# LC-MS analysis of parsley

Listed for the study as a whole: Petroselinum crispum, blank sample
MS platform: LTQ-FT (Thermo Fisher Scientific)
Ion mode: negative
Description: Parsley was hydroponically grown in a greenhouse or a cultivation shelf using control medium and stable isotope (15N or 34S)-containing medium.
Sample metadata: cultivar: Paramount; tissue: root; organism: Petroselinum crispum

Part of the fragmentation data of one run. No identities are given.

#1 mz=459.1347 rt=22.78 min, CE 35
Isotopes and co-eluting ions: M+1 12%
175.082 , 22; 191.073 , 18; 242.120 , 48; 280.910 , 24; 288.024 , 25; 307.035 , 9; 324.996 , 54; 328.103 , 54; 330.018 , 39; 338.973 , 90; 341.319 , 79; 342.132 , 54; 402.849 , 15; 413.351 , 14; 414.986 , 14; 415.732 , 20; 425.211 , 42; 429.354 , 42; 441.005 , 100

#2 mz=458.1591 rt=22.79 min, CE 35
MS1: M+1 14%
287.893 , 11; 295.321 , 8; 327.010 , 48; 340.157 , 23; 357.911 , 14; 359.882 , 25; 370.353 , 17; 371.295 , 64; 384.988 , 20; 398.958 , 47; 400.037 , 18; 411.737 , 33; 413.915 , 100; 422.280 , 53; 429.800 , 26

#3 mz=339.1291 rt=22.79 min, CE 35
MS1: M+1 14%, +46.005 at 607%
101.044 , 11; 112.965 , 22; 118.906 , 14; 126.160 , 2; 130.896 , 19; 143.082 , 26; 160.864 , 28; 162.207 , 3; 178.966 , 100; 199.913 , 2; 207.044 , 78; 208.013 , 73; 209.104 , 51; 233.228 , 5; 234.180 , 3; 249.126 , 3; 293.201 , 2; 293.982 , 2; 294.896 , 4; 297.033 , 24; 321.313 , 3; 323.194 , 20

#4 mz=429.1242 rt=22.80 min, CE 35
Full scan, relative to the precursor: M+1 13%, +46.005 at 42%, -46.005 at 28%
236.796 , 5; 253.123 , 4; 273.338 , 4; 297.219 , 3; 311.204 , 7; 325.161 , 3; 339.183 , 48; 341.225 , 27; 361.080 , 3; 367.138 , 3; 383.173 , 100; 384.988 , 5; 385.840 , 4; 410.145 , 4; 411.079 , 14

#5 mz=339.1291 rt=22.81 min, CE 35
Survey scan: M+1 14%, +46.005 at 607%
112.962 , 3; 160.958 , 7; 162.105 , 6; 207.055 , 100; 208.008 , 75; 233.169 , 2; 294.122 , 4; 297.179 , 2

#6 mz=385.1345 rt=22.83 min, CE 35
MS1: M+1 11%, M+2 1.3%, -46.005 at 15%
339.174 , 100

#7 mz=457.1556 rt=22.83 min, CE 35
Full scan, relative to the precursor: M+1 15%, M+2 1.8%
203.129 , 5; 255.079 , 12; 257.175 , 20; 287.933 , 100; 294.972 , 6; 298.002 , 10; 323.123 , 14; 339.138 , 53; 341.192 , 30; 359.106 , 8; 365.113 , 8; 371.028 , 10; 375.133 , 17; 411.037 , 63; 413.030 , 15; 413.981 , 26; 421.401 , 7; 438.378 , 15; 439.368 , 16

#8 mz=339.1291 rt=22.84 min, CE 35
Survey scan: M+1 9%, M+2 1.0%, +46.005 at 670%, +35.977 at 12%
112.913 , 2; 160.990 , 8; 207.135 , 100

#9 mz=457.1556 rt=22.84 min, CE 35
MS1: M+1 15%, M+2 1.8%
190.926 , 11; 249.177 , 31; 302.964 , 26; 313.127 , 19; 326.720 , 10; 359.938 , 28; 413.147 , 67; 415.785 , 10; 423.196 , 17; 441.026 , 100; 442.051 , 15

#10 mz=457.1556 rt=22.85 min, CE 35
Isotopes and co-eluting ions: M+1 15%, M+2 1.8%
289.209 , 6; 339.129 , 40; 339.760 , 10; 342.082 , 32; 357.193 , 25; 371.086 , 12; 371.994 , 34; 410.137 , 34; 412.050 , 53; 414.143 , 100; 422.356 , 9

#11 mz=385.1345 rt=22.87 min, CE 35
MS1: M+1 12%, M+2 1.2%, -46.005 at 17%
339.199 , 100

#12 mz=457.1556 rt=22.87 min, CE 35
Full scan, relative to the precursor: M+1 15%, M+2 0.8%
256.064 , 35; 256.870 , 15; 280.916 , 10; 287.972 , 66; 325.229 , 9; 339.394 , 8; 358.303 , 5; 383.171 , 8; 397.097 , 12; 410.250 , 19; 411.094 , 100; 413.004 , 57; 438.204 , 20; 439.393 , 18; 440.881 , 19

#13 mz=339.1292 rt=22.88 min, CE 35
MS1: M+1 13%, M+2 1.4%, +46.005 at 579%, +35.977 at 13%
161.028 , 9; 207.136 , 100

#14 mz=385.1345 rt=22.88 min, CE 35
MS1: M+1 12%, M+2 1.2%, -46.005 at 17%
339.253 , 10; 340.249 , 100

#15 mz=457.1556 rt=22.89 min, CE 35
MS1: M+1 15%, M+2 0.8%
215.097 , 66; 274.974 , 13; 283.054 , 14; 358.171 , 100; 359.226 , 28; 365.190 , 34; 373.742 , 30; 399.119 , 13; 414.012 , 82; 420.379 , 48; 422.165 , 34; 423.252 , 59; 440.158 , 27

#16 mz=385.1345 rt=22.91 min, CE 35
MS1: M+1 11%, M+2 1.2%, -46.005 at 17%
339.171 , 100

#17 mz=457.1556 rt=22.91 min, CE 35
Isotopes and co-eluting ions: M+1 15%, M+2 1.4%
175.139 , 24; 221.044 , 13; 222.254 , 10; 275.272 , 20; 288.070 , 100; 295.238 , 35; 339.325 , 12; 341.300 , 54; 367.289 , 19; 369.094 , 14; 373.259 , 7; 383.022 , 17; 411.336 , 8; 439.198 , 31

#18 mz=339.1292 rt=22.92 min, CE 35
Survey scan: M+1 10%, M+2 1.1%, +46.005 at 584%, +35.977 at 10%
160.943 , 8; 207.098 , 100; 232.973 , 2

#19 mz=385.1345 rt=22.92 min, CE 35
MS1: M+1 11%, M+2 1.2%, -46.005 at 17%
297.960 , 3; 339.323 , 15; 340.174 , 100

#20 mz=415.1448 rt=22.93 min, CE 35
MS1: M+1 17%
339.159 , 3; 369.193 , 100; 397.132 , 2

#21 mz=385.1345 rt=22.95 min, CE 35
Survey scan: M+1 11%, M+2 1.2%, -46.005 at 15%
298.004 , 3; 339.099 , 9; 340.247 , 100

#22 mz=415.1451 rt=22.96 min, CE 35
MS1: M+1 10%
339.294 , 2; 369.171 , 100

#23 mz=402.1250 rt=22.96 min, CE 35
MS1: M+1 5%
132.992 , 8; 138.915 , 35; 233.793 , 17; 238.890 , 77; 244.018 , 17; 255.256 , 31; 268.200 , 49; 272.200 , 25; 300.090 , 11; 305.053 , 100; 312.233 , 23; 313.974 , 22; 356.112 , 49; 357.877 , 81; 366.282 , 11; 384.275 , 88

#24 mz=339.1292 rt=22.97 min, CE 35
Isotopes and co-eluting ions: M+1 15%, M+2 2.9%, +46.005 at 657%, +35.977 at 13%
101.046 , 2; 113.063 , 3; 161.065 , 9; 161.896 , 4; 207.081 , 100; 208.027 , 67; 233.077 , 2; 295.965 , 5; 322.185 , 3

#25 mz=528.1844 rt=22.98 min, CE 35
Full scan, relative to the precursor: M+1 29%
364.318 , 8; 390.297 , 2; 394.159 , 5; 408.261 , 100; 510.278 , 7

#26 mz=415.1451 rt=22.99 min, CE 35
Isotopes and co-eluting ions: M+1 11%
369.239 , 100

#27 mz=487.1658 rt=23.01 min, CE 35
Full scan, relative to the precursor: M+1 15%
145.016 , 28; 147.128 , 5; 244.835 , 7; 307.207 , 6; 311.087 , 8; 334.177 , 13; 339.272 , 8; 383.432 , 9; 399.221 , 8; 424.484 , 6; 441.134 , 70; 443.282 , 22; 459.150 , 6; 469.145 , 100

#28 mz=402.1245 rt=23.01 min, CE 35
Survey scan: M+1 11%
139.035 , 36; 139.980 , 15; 190.969 , 18; 246.921 , 45; 254.197 , 16; 272.866 , 38; 305.084 , 50; 314.218 , 64; 329.850 , 36; 336.284 , 52; 340.111 , 26; 356.215 , 51; 357.153 , 24; 358.355 , 41; 366.191 , 77; 383.903 , 100

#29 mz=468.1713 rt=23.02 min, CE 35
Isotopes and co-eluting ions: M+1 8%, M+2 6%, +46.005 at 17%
195.129 , 9; 199.083 , 9; 223.058 , 20; 224.097 , 13; 242.113 , 4; 278.086 , 9; 329.841 , 6; 333.875 , 19; 339.155 , 52; 350.239 , 28; 376.095 , 24; 379.914 , 11; 383.014 , 25; 393.880 , 16; 399.237 , 9; 422.169 , 38; 424.282 , 100; 450.040 , 23

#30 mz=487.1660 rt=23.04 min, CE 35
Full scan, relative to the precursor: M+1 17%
145.059 , 30; 233.792 , 6; 260.157 , 11; 304.894 , 24; 318.139 , 39; 330.877 , 13; 341.289 , 100; 369.422 , 20; 373.095 , 42; 382.969 , 10; 389.225 , 39; 407.121 , 18; 423.214 , 4; 441.196 , 40; 442.987 , 46; 468.243 , 8; 469.130 , 95
